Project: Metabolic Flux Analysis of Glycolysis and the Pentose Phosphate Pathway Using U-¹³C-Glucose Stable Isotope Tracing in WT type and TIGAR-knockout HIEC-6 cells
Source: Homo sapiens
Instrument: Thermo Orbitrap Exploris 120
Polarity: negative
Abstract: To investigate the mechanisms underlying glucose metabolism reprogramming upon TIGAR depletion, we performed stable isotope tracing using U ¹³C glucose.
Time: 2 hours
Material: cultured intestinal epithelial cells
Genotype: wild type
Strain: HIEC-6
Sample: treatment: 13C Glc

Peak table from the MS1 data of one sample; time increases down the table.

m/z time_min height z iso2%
634.5335 5.57 3.6e5 2 -
563.0687 5.57 3.3e5 1 -
645.5246 5.57 3.2e5 1 -
617.1114 5.57 3.2e5 - -
631.0660 5.57 3.0e5 1 -
270.9228 5.57 2.9e5 - -
253.9155 5.57 2.7e5 - -
181.9001 5.57 2.1e5 - -
645.0245 5.57 2.1e5 1 -
712.0196 5.57 2.0e5 - -
96.9696 5.57 1.8e6 - -
179.8920 5.57 1.1e6 - -
135.8948 5.57 1.0e6 1 36
78.9590 5.57 9.5e5 - -
349.9033 5.57 9.0e5 1 -
172.0008 5.57 5.2e5 - -
201.0710 5.57 3.8e5 1 -
732.0414 5.57 3.8e5 - -
639.0473 5.57 2.7e5 2 -
194.9002 5.57 2.1e5 - -
345.0089 5.57 1.9e5 - -
132.9002 5.58 4.3e5 - -
399.9737 5.58 4.2e5 - -
744.9954 5.58 3.8e5 1 -
99.9257 5.58 3.7e5 - -
801.0645 5.58 2.6e5 1 -
114.9342 5.58 4.7e5 - -
316.8901 5.58 2.6e5 - -
272.8832 5.59 1.4e6 - -
300.0490 5.59 6.2e5 1 -
118.9183 5.60 3.5e5 - -
116.9725 5.60 3.3e5 - -
273.8831 5.60 3.0e5 1 -
176.8953 5.60 8.0e5 - -
236.9713 5.61 1.4e6 1 -
114.9341 5.61 6.9e5 - -
117.9287 5.61 1.5e6 - -
128.0353 5.62 2.5e5 - -
274.1045 5.62 2.5e5 1 -
192.9114 5.62 9.6e5 - -
135.8948 5.62 9.5e5 - -
481.9828 5.62 3.3e5 - -
174.0408 5.62 2.5e5 1 20
192.9116 5.63 7.9e5 - -
211.9292 5.63 2.5e5 - -
399.9797 5.63 2.2e5 - -
480.9850 5.63 1.9e5 - -
99.9257 5.63 3.2e5 - -
317.9768 5.63 2.3e5 - -
147.0298 5.63 2.1e5 - -
191.9839 5.64 6.6e5 - -
132.9002 5.64 4.2e5 - -
282.9577 5.64 2.0e5 - -
214.8594 5.65 1.2e6 - -
218.8519 5.65 6.0e5 - -
199.8510 5.65 5.5e5 - -
198.9178 5.65 1.9e6 - -
469.7999 5.65 9.5e5 - -
213.9083 5.65 7.7e5 - -
567.7768 5.65 6.3e5 - -
168.9206 5.65 3.1e5 - -
349.8410 5.66 1.3e6 - -
196.8888 5.66 1.1e6 - -
202.9690 5.66 4.8e5 - -
251.8641 5.66 3.0e5 - -
267.9621 5.66 2.8e5 - -
664.7561 5.66 2.1e5 - -
446.8200 5.66 1.5e6 - -
348.8430 5.66 1.2e6 - -
333.0593 5.66 1.0e6 - -
350.8385 5.66 5.0e5 - -
331.8305 5.66 4.9e5 - -
608.8360 5.66 3.1e5 - -
120.0316 5.66 2.5e5 - -
521.9834 5.66 2.2e5 - -
196.9507 5.67 9.7e5 - -
556.7866 5.67 4.0e5 - -
182.9969 5.67 2.2e5 - -
412.8823 5.67 1.3e6 - -
448.8154 5.67 7.3e5 - -
202.9323 5.67 5.5e5 - -
330.8794 5.67 4.0e5 - -
250.8662 5.67 3.8e5 - -
676.7457 5.67 2.3e5 - -
667.7173 5.67 3.3e5 - -
397.8898 5.67 3.3e5 - -
607.0327 5.67 2.4e5 - -
412.8697 5.68 4.8e5 - -
545.7949 5.68 1.9e5 - -
296.8948 5.68 8.2e5 - -
202.0743 5.68 5.6e5 - -
298.8584 5.68 4.8e5 - -
160.9297 5.68 4.4e5 - -
97.9738 5.68 4.4e5 - -
318.9198 5.68 3.7e5 - -
782.8075 5.68 2.5e5 - -
390.9003 5.69 1.8e6 - -
258.8506 5.69 1.0e6 - -
586.8540 5.69 7.4e5 - -
684.8309 5.69 4.8e5 - -
728.7946 5.69 2.1e5 - -
436.8279 5.69 1.7e6 - -
374.9109 5.69 3.6e5 - -
554.7789 5.69 3.3e5 - -
330.8325 5.69 2.9e5 - -
652.7552 5.69 2.2e5 - -
458.8097 5.69 2.0e5 - -
300.8662 5.69 2.0e5 - -
488.8773 5.70 1.3e6 - -
398.8861 5.70 1.3e6 - -
534.8047 5.70 5.0e5 - -
610.7996 5.70 4.0e5 - -
259.8585 5.70 3.8e5 - -
706.8130 5.70 2.4e5 - -
666.7190 5.70 2.2e5 - -
196.8996 5.71 9.7e5 - -
196.8892 5.71 8.8e5 - -
203.0822 5.71 7.4e5 - -
260.9391 5.71 4.8e5 - -
277.8614 5.71 4.5e5 - -
232.9024 5.71 3.5e5 - -
510.8591 5.71 5.2e5 - -
544.7969 5.72 2.7e5 - -
176.8899 5.72 1.1e6 - -
174.9470 5.72 8.0e5 - -
234.0287 5.72 3.6e5 - -
474.8127 5.72 1.9e5 - -
152.9864 5.72 6.8e5 - -
274.8670 5.72 2.4e5 - -
254.9133 5.73 8.1e5 - -
532.8411 5.73 6.3e5 - -
180.8827 5.73 6.3e5 - -
212.9104 5.73 3.8e5 - -
402.9949 5.73 3.4e5 - -
585.0770 5.73 2.6e5 - -
169.9852 5.73 2.3e5 - -
664.7558 5.73 2.2e5 - -
434.8642 5.74 9.8e5 - -
535.0372 5.74 8.2e5 1 -
338.9887 5.74 5.6e5 - -
232.0130 5.74 2.1e5 - -
265.1480 5.74 3.1e5 - -
762.7326 5.74 2.0e5 - -
616.1500 5.75 5.8e5 - -
652.8000 5.75 2.7e5 - -
290.0881 5.75 2.5e5 - -
613.1400 5.75 1.2e6 1 -
134.8947 5.75 1.1e6 - -
336.8875 5.75 1.1e6 - -
388.0651 5.75 5.9e5 - -
630.8182 5.75 4.7e5 - -
180.8999 5.75 4.0e5 - -
391.0752 5.75 3.8e5 - -
236.0443 5.76 4.6e5 - -
318.8768 5.76 5.6e5 - -
168.9894 5.76 4.4e5 - -
342.9933 5.76 2.1e5 - -
198.9181 5.76 1.7e6 - -
96.9602 5.76 1.3e6 - -
468.8020 5.76 4.3e5 - -
641.0905 5.76 1.9e5 - -
567.7768 5.77 5.1e5 - -
588.7610 5.77 2.2e5 - -
750.7769 5.77 2.1e5 - -
566.7788 5.77 4.3e5 - -
197.8998 5.77 2.1e5 - -
96.9601 5.78 1.5e6 - -
141.0170 5.78 1.0e6 - -
554.8231 5.78 4.0e5 - -
589.7587 5.78 3.5e5 - -
456.8462 5.78 3.4e5 - -
470.7973 5.78 2.7e5 - -
354.8385 5.78 4.0e5 - -
687.7356 5.78 2.1e5 - -
158.9391 5.79 8.1e5 - -
247.0320 5.79 4.0e5 - -
262.8146 5.79 2.3e5 - -
569.0519 5.79 1.9e6 - -
567.0367 5.79 5.4e5 - -
568.0590 5.79 2.8e5 - -
685.0066 5.79 2.6e5 - -
336.8280 5.79 2.3e5 - -
99.9257 5.79 2.0e5 - -
823.9392 5.79 2.0e5 - -
158.9254 5.80 1.5e6 - -
570.0651 5.80 1.3e6 - -
691.0267 5.80 1.1e6 1 -
576.0847 5.80 1.1e6 1 -
593.0498 5.80 5.3e5 - -
323.0287 5.80 2.1e5 - -
179.8845 5.80 1.3e6 - -
279.8097 5.80 1.2e6 1 -
563.0322 5.80 4.0e5 - -
670.9933 5.80 2.7e5 - -
168.9813 5.81 6.9e5 - -
276.8151 5.81 6.6e5 1 -
426.0222 5.81 1.8e6 - -
135.8948 5.81 4.7e5 - -
179.8919 5.81 2.1e5 - -
427.9643 5.81 4.2e5 - -
